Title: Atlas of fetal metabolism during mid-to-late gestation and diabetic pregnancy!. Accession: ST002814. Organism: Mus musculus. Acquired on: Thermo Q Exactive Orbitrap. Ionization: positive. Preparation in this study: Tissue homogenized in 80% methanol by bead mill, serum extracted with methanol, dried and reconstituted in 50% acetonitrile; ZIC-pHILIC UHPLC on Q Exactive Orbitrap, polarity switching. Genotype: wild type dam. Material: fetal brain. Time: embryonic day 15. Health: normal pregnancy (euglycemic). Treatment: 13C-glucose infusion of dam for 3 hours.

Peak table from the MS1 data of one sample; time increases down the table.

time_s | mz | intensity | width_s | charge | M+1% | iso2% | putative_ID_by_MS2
131 | 170.117 | 8.5e5 | 53 | 1 | 12 | 24 |
131 | 222.051 | 5.9e5 | 28 | - | - | - |
131 | 146.117 | 3.6e5 | 22 | - | - | - | C7H16NO2+
134 | 192.190 | 3.1e5 | 19 | - | - | - |
134 | 313.319 | 2.9e5 | 72 | - | - | - |
140 | 298.095 | 3.5e6 | 35 | 1 | 13 | 4 | 5'-methylthioadenosine, C11H15N5O3S [M+H]+
147 | 148.042 | 1.0e6 | 44 | 1 | 5 | - |
150 | 144.982 | 3.1e5 | 44 | - | - | - |
150 | 246.169 | 2.8e5 | 50 | 1 | 13 | - |
153 | 123.055 | 6.1e6 | 25 | 1 | 6 | - | C6H6N2O [M+H]+
159 | 202.179 | 5.4e5 | 44 | 1 | 13 | - |
163 | 146.026 | 3.4e6 | 41 | 1 | 6 | 4 | C5H8NO2S+
163 | 153.065 | 2.0e6 | 35 | 1 | 8 | - | C7H8N2O2 [M+H]+
163 | 250.092 | 3.2e5 | 31 | 1 | 11 | - |
181 | 232.153 | 2.4e6 | 47 | 1 | 16 | 22 | C11H22NO4+
181 | 104.071 | 1.2e6 | 166 | - | - | - |
200 | 134.027 | 1.6e6 | 41 | 1 | 5 | - |
203 | 220.117 | 2.1e7 | 51 | 1 | 10 | 1 | pantothenic acid, C9H17NO5 [M+H]+
203 | 242.099 | 2.1e6 | 44 | 1 | 10 | - | pantothenic acid, C9H17NO5 [M+Na]+
203 | 234.076 | 1.0e6 | 170 | - | - | - |
203 | 202.106 | 3.5e5 | 60 | 1 | 9 | - |
203 | 461.208 | 2.5e5 | 38 | 1 | 24 | - |
206 | 268.103 | 9.3e5 | 38 | 1 | 12 | 2 | C10H14N5O4+
206 | 220.112 | 3.3e5 | 48 | - | - | - |
206 | 323.179 | 3.1e5 | 51 | 1 | 15 | - |
213 | 258.107 | 4.3e5 | 41 | 1 | 9 | - |
216 | 192.086 | 3.1e5 | 42 | 1 | 13 | - |
222 | 136.061 | 2.5e6 | 32 | 1 | 5 | - |
222 | 132.065 | 7.5e5 | 51 | 1 | 8 | 5 | C5H10NO3+
225 | 218.138 | 6.9e5 | 45 | - | - | - |
229 | 166.072 | 5.1e5 | 13 | - | - | - |
229 | 114.055 | 2.6e5 | 38 | 1 | 7 | - |
235 | 114.066 | 6.2e6 | 32 | 1 | 5 | - |
238 | 166.085 | 5.3e7 | 22 | 1 | 10 | - | C9H12NO2+
238 | 120.080 | 6.2e6 | 22 | 1 | 8 | - | C8H10N+
238 | 158.117 | 2.7e6 | 35 | 1 | 9 | - |
238 | 377.172 | 7.2e5 | 22 | 1 | 17 | 5 |
238 | 241.153 | 4.0e5 | 116 | 1 | 13 | - |
238 | 331.163 | 3.1e5 | 16 | 1 | 33 | - |
241 | 226.081 | 3.3e5 | 32 | 1 | 11 | - |
241 | 166.078 | 3.1e5 | 22 | - | - | - |
245 | 298.113 | 4.1e5 | 44 | 1 | 11 | - |
245 | 166.064 | 3.1e5 | 13 | 1 | 9 | 12 |
254 | 137.080 | 1.1e6 | 19 | 1 | 5 | - |
254 | 302.123 | 1.0e6 | 19 | 1 | 14 | - |
254 | 154.107 | 3.4e5 | 22 | - | - | - |
257 | 88.076 | 2.2e6 | 16 | 1 | 4 | - |
257 | 228.097 | 4.8e5 | 35 | 1 | 11 | - |
257 | 240.108 | 3.9e5 | 35 | 1 | 11 | - |
260 | 137.045 | 1.1e7 | 25 | 1 | 6 | - |
260 | 262.163 | 3.0e5 | 38 | 1 | 11 | - |
264 | 343.188 | 5.3e5 | 56 | 1 | 14 | 5 |
264 | 132.061 | 2.8e5 | 13 | - | - | - |
267 | 132.101 | 6.4e7 | 25 | 1 | 0 | - |
267 | 144.101 | 4.9e6 | 35 | 1 | 8 | - |
267 | 133.105 | 4.7e6 | 38 | 1 | 3 | - |
267 | 268.139 | 3.8e6 | 31 | 1 | 12 | - |
267 | 209.091 | 2.4e6 | 25 | 1 | 10 | - | Kynurenine, C10H12N2O3 [M+H]+
267 | 86.097 | 2.2e6 | 41 | - | - | - | C5H12N+
267 | 219.096 | 1.2e6 | 28 | 1 | 18 | 13 | C8H15N2O5+
267 | 159.027 | 6.3e5 | 38 | 1 | 7 | - |
270 | 162.075 | 2.4e6 | 25 | 1 | 13 | 9 | Glutamic acid gamma methyl ester, C6H11NO4 [M+H]+
273 | 204.114 | 3.9e5 | 22 | 1 | 10 | - |
273 | 241.078 | 3.0e5 | 35 | 1 | 22 | 12 |
276 | 204.122 | 6.0e7 | 35 | 1 | 13 | 17 | C9H18NO4+
276 | 132.086 | 4.7e5 | 25 | - | - | - |
276 | 132.096 | 4.0e5 | 28 | - | - | - |
276 | 370.231 | 2.7e5 | 47 | 1 | 24 | - |
279 | 121.072 | 3.3e6 | 12 | 1 | 7 | - |
279 | 132.084 | 5.8e5 | 44 | - | - | - |
279 | 204.092 | 4.7e5 | 19 | - | - | - |
279 | 132.117 | 3.9e5 | 19 | - | - | - |
279 | 204.132 | 3.7e5 | 31 | 1 | 11 | 17 |
282 | 132.097 | 3.5e5 | 38 | - | - | - |
286 | 204.088 | 3.4e5 | 15 | - | - | - |
286 | 204.130 | 2.6e5 | 38 | 1 | 16 | 24 |
289 | 286.095 | 7.1e5 | 16 | 1 | 10 | 4 |
289 | 118.100 | 6.7e5 | 13 | - | - | - |
289 | 189.086 | 6.1e5 | 31 | 1 | 11 | 7 |
289 | 118.081 | 4.0e5 | 16 | - | - | - |
289 | 150.077 | 3.3e5 | 25 | - | - | - |
292 | 118.086 | 6.4e7 | 31 | 1 | 0 | - |
292 | 150.058 | 3.6e7 | 25 | 1 | 0 | 5 | Methionine, C5H11NO2S [M+H]+
292 | 119.089 | 3.5e6 | 31 | 1 | 2 | - |
292 | 133.031 | 2.7e6 | 25 | 1 | 6 | 4 |
292 | 151.061 | 2.1e6 | 28 | 1 | 2 | 5 |
292 | 104.053 | 4.8e5 | 25 | 1 | 5 | - |
292 | 361.144 | 4.0e5 | 31 | 1 | 17 | 13 |
295 | 248.148 | 1.5e6 | 34 | 1 | 16 | 18 | CAR 4:0;O, C11H21NO5 [M+H]+
295 | 118.072 | 6.6e5 | 31 | 1 | 6 | - |
295 | 118.089 | 3.7e5 | 28 | 1 | 13 | 78 |
295 | 150.038 | 3.1e5 | 19 | - | - | - |
298 | 227.078 | 8.5e5 | 19 | 1 | 12 | - |
298 | 118.101 | 6.8e5 | 19 | 1 | 5 | - |
298 | 118.073 | 4.9e5 | 15 | 1 | 8 | - |
298 | 269.086 | 4.6e5 | 34 | 1 | 15 | - |
298 | 118.082 | 4.0e5 | 31 | - | - | - |
298 | 243.052 | 3.4e5 | 22 | 1 | 10 | - |
304 | 205.096 | 1.4e7 | 28 | 1 | 13 | - | C11H13N2O2+
304 | 188.070 | 5.0e6 | 28 | 1 | 12 | 1 |
304 | 409.185 | 9.7e5 | 19 | 1 | 25 | - | C22H25N4O4+
304 | 416.183 | 6.8e5 | 25 | 1 | 21 | 3 |
304 | 146.059 | 3.6e5 | 28 | 1 | 13 | 104 |
304 | 473.175 | 2.6e5 | 22 | 1 | 24 | - |
311 | 405.140 | 7.2e5 | 22 | 1 | 17 | - |
311 | 157.060 | 3.8e5 | 22 | 1 | 9 | - |
311 | 350.101 | 3.2e5 | 19 | 1 | 14 | - |
314 | 138.054 | 7.3e6 | 25 | 1 | 7 | - | C7H8NO2+
314 | 201.051 | 3.6e6 | 22 | 1 | 5 | 1 |
314 | 223.033 | 7.3e5 | 31 | 1 | 6 | - |
314 | 332.145 | 3.6e5 | 22 | 1 | 14 | - |
314 | 434.120 | 2.9e5 | 28 | 1 | 13 | - |
314 | 423.077 | 2.5e5 | 22 | 1 | 11 | - |
317 | 134.117 | 3.8e6 | 31 | 1 | 6 | - |
317 | 194.084 | 5.2e5 | 302 | - | - | - |
317 | 194.047 | 3.7e5 | 28 | 1 | 10 | 5 |
317 | 315.156 | 3.1e5 | 31 | 1 | 12 | - |
320 | 455.178 | 4.3e5 | 25 | 1 | 18 | - |
320 | 444.135 | 2.9e5 | 18 | 1 | 15 | - |
323 | 244.092 | 6.3e6 | 25 | 1 | 9 | 1 |
323 | 487.176 | 2.3e6 | 22 | 1 | 22 | 5 |
323 | 148.096 | 1.6e6 | 25 | 1 | 6 | - |
323 | 175.070 | 6.3e5 | 22 | 1 | 9 | 6 |
326 | 104.071 | 2.0e6 | 47 | 1 | 4 | - |
326 | 112.050 | 2.0e6 | 25 | 1 | 5 | - |
326 | 72.081 | 9.8e5 | 9 | 1 | 7 | - |
326 | 318.129 | 6.6e5 | 19 | 1 | 11 | - |
326 | 131.089 | 4.2e5 | 9 | - | - | - |
329 | 329.172 | 4.8e5 | 22 | 1 | 13 | 6 |
329 | 266.073 | 3.3e5 | 31 | 1 | 10 | - |
329 | 118.052 | 2.8e5 | 22 | - | - | - |
332 | 72.081 | 1.4e6 | 16 | 1 | 5 | - |
335 | 282.118 | 7.7e5 | 22 | 1 | 10 | - |
335 | 173.091 | 3.8e5 | 22 | 1 | 8 | - |
335 | 118.073 | 3.3e5 | 16 | - | - | - |
335 | 267.057 | 3.0e5 | 25 | 1 | 12 | - |
335 | 118.083 | 2.8e5 | 28 | - | - | - |
335 | 373.170 | 2.7e5 | 22 | 1 | 17 | - |
339 | 130.086 | 1.7e7 | 22 | 1 | 8 | 1 | C6H12NO2+
339 | 170.092 | 4.3e6 | 29 | 1 | 8 | - | C7H12N3O2+
339 | 152.056 | 6.7e5 | 25 | - | - | - |
339 | 341.172 | 6.2e5 | 22 | 1 | 17 | 4 |
342 | 70.065 | 3.5e5 | 9 | - | - | - |
345 | 116.083 | 1.2e6 | 16 | - | - | - |
345 | 116.055 | 9.0e5 | 13 | - | - | - |
348 | 116.070 | 1.9e8 | 9 | 1 | 8 | 1 |
348 | 133.060 | 8.7e5 | 29 | 1 | 6 | - |
351 | 116.067 | 4.6e6 | 28 | - | - | - |
351 | 116.084 | 2.5e6 | 25 | 1 | 5 | - |
351 | 116.066 | 2.0e6 | 22 | - | - | - |
351 | 116.065 | 1.0e6 | 25 | 1 | 6 | 9 |
351 | 116.062 | 8.6e5 | 16 | 1 | 7 | 10 |
351 | 116.059 | 8.1e5 | 13 | 1 | 8 | 11 |
351 | 189.122 | 4.7e5 | 25 | 1 | 13 | 8 |
351 | 248.123 | 2.8e5 | 25 | 1 | 19 | - |
351 | 115.050 | 2.8e5 | 25 | - | - | - |
354 | 116.075 | 1.6e6 | 32 | - | - | - |
354 | 116.076 | 7.3e5 | 28 | - | - | - |
354 | 116.079 | 5.8e5 | 19 | 1 | 10 | - |
354 | 116.063 | 5.5e5 | 19 | 1 | 12 | 16 |
354 | 116.037 | 4.4e5 | 31 | - | - | - |
358 | 117.073 | 2.1e7 | 25 | 1 | 6 | 6 |
358 | 118.077 | 8.9e6 | 28 | 1 | 13 | 4 |
358 | 231.133 | 5.2e6 | 25 | 1 | 14 | 7 | C10H19N2O4+
358 | 116.056 | 2.7e6 | 16 | 1 | 5 | 3 |
358 | 327.156 | 2.6e6 | 38 | 1 | 15 | 5 |
358 | 70.066 | 1.7e6 | 19 | 1 | 8 | 5 |
358 | 138.052 | 9.6e5 | 25 | - | - | - |
358 | 136.075 | 7.8e5 | 25 | 1 | 9 | - |
358 | 116.103 | 7.0e5 | 34 | - | - | - |
358 | 250.049 | 3.5e5 | 44 | - | - | - |
358 | 116.077 | 3.4e5 | 32 | 1 | 17 | - |
361 | 182.080 | 9.5e6 | 28 | 1 | 9 | 1 | Tyrosine, C9H11NO3 [M+H]+
361 | 117.067 | 8.8e5 | 22 | - | - | - |
361 | 165.054 | 6.5e5 | 28 | 1 | 8 | - |
361 | 116.088 | 4.7e5 | 13 | - | - | - |
361 | 134.080 | 2.5e5 | 44 | - | - | - |
364 | 116.058 | 1.8e6 | 22 | 1 | 8 | 5 |
364 | 161.091 | 3.0e5 | 25 | - | - | - |
367 | 162.112 | 1.3e8 | 13 | 1 | 8 | - | C7H16NO3+
367 | 166.052 | 9.3e5 | 22 | - | - | - |
367 | 146.080 | 8.8e5 | 28 | 1 | 7 | - | C6H12NO3+
370 | 143.081 | 1.1e6 | 25 | 1 | 7 | - |
370 | 104.070 | 9.0e5 | 28 | - | - | - |
370 | 162.166 | 3.7e5 | 12 | - | - | - |
370 | 116.036 | 3.4e5 | 28 | - | - | - |
370 | 162.055 | 2.7e5 | 15 | - | - | - |
373 | 162.090 | 1.6e6 | 28 | 1 | 7 | - |
373 | 160.110 | 3.0e5 | 21 | - | - | - |
373 | 116.104 | 2.8e5 | 15 | - | - | - |
376 | 162.112 | 1.8e8 | 16 | 1 | 8 | 1 | C7H16NO3+
376 | 160.132 | 3.5e7 | 25 | 1 | 9 | 4 |
376 | 122.081 | 1.5e6 | 28 | 1 | 4 | - |
376 | 163.109 | 7.4e5 | 22 | 1 | 7 | 12 |
376 | 197.089 | 7.0e5 | 22 | 1 | 9 | - |
376 | 203.138 | 3.5e5 | 21 | 1 | 17 | - |
379 | 175.107 | 7.2e6 | 22 | 1 | 7 | - |
379 | 146.117 | 2.4e6 | 25 | 1 | 8 | - | C7H16NO2+
379 | 162.119 | 1.2e6 | 25 | - | - | - |
379 | 385.127 | 1.1e6 | 25 | 1 | 14 | 5 | C14H20N6O5S [M+H]+
